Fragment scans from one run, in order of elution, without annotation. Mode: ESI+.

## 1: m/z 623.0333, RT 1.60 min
++++ (>70%): 539.9969	623.0366 | +++ (30-70%): 477.9870 | ++ (10-30%): 120.0684	123.9946	129.9660	216.1083	268.9298	278.8949	290.9200	331.9609	341.2354	353.9695	357.1407	359.2513	393.9662	413.9781	414.0186	414.9494	416.7858	426.0984	442.0975	454.8869	455.9899	457.9872	472.2461	491.0442	496.0036	528.8309	529.1290	530.4779	542.0118	554.1463	558.0154	576.3489	621.4578

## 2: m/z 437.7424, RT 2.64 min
++++ (>70%): 155.0804 | +++ (30-70%): 127.0868 | ++ (10-30%): 98.0623	128.0887	147.0744	167.1190	195.1099	196.1168	223.0661	225.1432	227.0665	244.1276	252.1324	253.1346	257.7495	283.1714	288.1161	312.1673	348.1518	357.2122	360.7090	380.2276	381.2300	391.2590 | + (<10%): 186.1280	245.1479	293.1622	300.9464	333.2517	333.9525	348.1852	354.2043	356.1497	356.9042	361.2070	390.2070

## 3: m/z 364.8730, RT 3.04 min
++++ (>70%): 244.1645 | +++ (30-70%): 129.1021	199.1078 | ++ (10-30%): 131.0821	141.1004	147.1137	169.0963	200.1079	200.1380	226.1540	227.1017	228.1038	245.1680	297.1895	327.1643 | + (<10%): 112.0792	130.0824	136.0752	173.0867	180.1119	181.0948	186.1235	207.1295	222.1199	224.1391	226.1196	227.1371	233.0927	239.1530	240.1320	285.1543	298.1320	299.1710	315.1991	324.1525	348.2049

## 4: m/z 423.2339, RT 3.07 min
++++ (>70%): 126.0541 | +++ (30-70%): 244.1292	326.1822	374.7076 | ++ (10-30%): 98.0592	104.0538	118.0872	127.0613	127.0853	129.1008	145.0634	159.0783	167.1145	195.0867	195.1119	196.1084	200.1010	215.1363	219.1347	226.1186	237.1180	252.1409	278.1562	283.1738	304.1862	317.6646	326.6815	327.1793	327.6882	331.2152	375.2146	388.1792	393.2129	398.1954	399.7281	407.1507

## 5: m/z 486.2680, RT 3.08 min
++++ (>70%): 155.0800 | +++ (30-70%): 127.0865	129.1009	229.1527	244.1268	409.2254 | ++ (10-30%): 101.0691	121.0812	128.0899	130.0544	130.0952	147.0733	156.0859	171.1515	175.1128	212.0712	220.1092	230.1578	240.0947	243.1389	252.1321	284.1849	305.9709	312.1741	313.1584	320.1181	349.1889	357.2308	359.1609	360.7097	361.2011	389.1828	457.7617	470.2911	484.2606	486.2639

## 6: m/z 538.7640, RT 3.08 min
++++ (>70%): 244.1273 | +++ (30-70%): 127.0860	155.0837 | ++ (10-30%): 126.0862	129.0634	147.0774	215.0663	245.1120	246.1136	247.1501	268.1024	273.1576	283.1370	337.1677	349.1712	366.6628	380.1819	384.2065	386.4776	402.7025	408.6925	413.2140	414.2451	433.3097	454.2112	458.2595	461.7343	478.1916	484.9358	497.7583	511.2064	525.2073	527.8073	535.8109	536.3077	536.8177

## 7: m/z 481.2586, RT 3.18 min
++++ (>70%): 155.0805 | +++ (30-70%): 127.0865	380.2297 | ++ (10-30%): 128.0911	129.0972	156.0833	182.0798	187.1086	199.1048	244.1307	252.1318	258.1463	266.1172	282.1441	283.1726	294.1458	312.1769	339.1666	381.2269	452.7394 | + (<10%): 140.0697	166.0829	199.1815	200.1009	213.1206	229.1130	229.1540	235.1046	245.1321	248.1886	404.2184	407.6563	418.2231	449.2568	466.2747	467.2607

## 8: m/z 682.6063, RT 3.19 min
++++ (>70%): 185.0911 | +++ (30-70%): 127.0859	155.0815	157.0966	244.1261 | ++ (10-30%): 62.9619	136.0780	158.0975	164.1101	195.1158	204.0853	213.1213	252.1270	253.1361	256.1242	372.2006	401.2118	415.2287	423.7262	438.7307	454.7299	484.2033	487.7765	489.2660	496.7607	501.7800	527.7889	534.7949	550.8023	558.7932	591.8038	632.7878	636.9702	679.3013	679.3962	679.8514

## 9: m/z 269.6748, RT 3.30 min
++++ (>70%): 110.0715 | +++ (30-70%): 112.0841	120.0815	129.1015	235.1220 | ++ (10-30%): 93.0456	109.0630	111.0789	115.0849	118.0620	129.0656	132.1042	133.0801	136.0749	140.0815	146.0948	147.1133	148.0886	155.0928	156.0996	157.0956	158.1128	167.0819	175.0616	175.1181	192.1064	199.1825	211.1487	211.9988	213.1333	216.1200	218.0913	225.1664	242.1968	250.0996	252.1525

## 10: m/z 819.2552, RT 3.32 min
++++ (>70%): 556.2027 | +++ (30-70%): 294.1449	428.1386	539.1737	654.1762	721.2788	722.2797	819.2564 | ++ (10-30%): 155.0762	183.0840	200.1010	240.1284	276.1360	299.0903	359.1195	360.6996	400.1451	411.1172	429.1425	445.1718	453.2941	475.1788	481.1784	493.2845	538.1883	543.1497	557.2092	558.2150	607.2307	655.1790	658.7469	665.8118	703.2700	704.2610	723.2847	817.4521

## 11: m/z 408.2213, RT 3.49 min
++++ (>70%): 386.1770 | +++ (30-70%): 101.0722	129.1008	132.0999	143.1171	189.1229	201.1217 | ++ (10-30%): 104.0564	110.0721	130.0524	171.0750	182.0847	189.0820	205.1491	236.1372	249.0882	250.1327	270.1167	272.1240	274.1215	285.1339	288.2103	298.1367	305.1229	308.2072	311.1527	315.1454	332.1237	356.6823	357.1780	358.1842	359.1758	377.1590	395.1229	398.1754	406.2112

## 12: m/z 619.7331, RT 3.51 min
++++ (>70%): 339.1635	345.1370	453.2083 | +++ (30-70%): 148.0583	244.0916	294.1382	311.1704	391.1559	444.2085	582.2544 | ++ (10-30%): 101.0741	115.0873	118.1073	129.1175	147.0790	150.0690	187.1054	198.0857	231.1027	258.1058	261.1497	270.1795	288.1393	369.3701	385.1653	402.2316	425.1138	449.6947	450.7030	458.7094	464.2576	500.8361	521.7321	523.2179	560.2580	617.3483

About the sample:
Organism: Homo sapiens
Acquired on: maXis
Sample: clinical group: cystic fibrosis; material: cystic fibrosis sputum; treatment: uncultured sputum
Data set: WinCF pH Experiment Dec 2015
Tags: Cystic Fibrosis
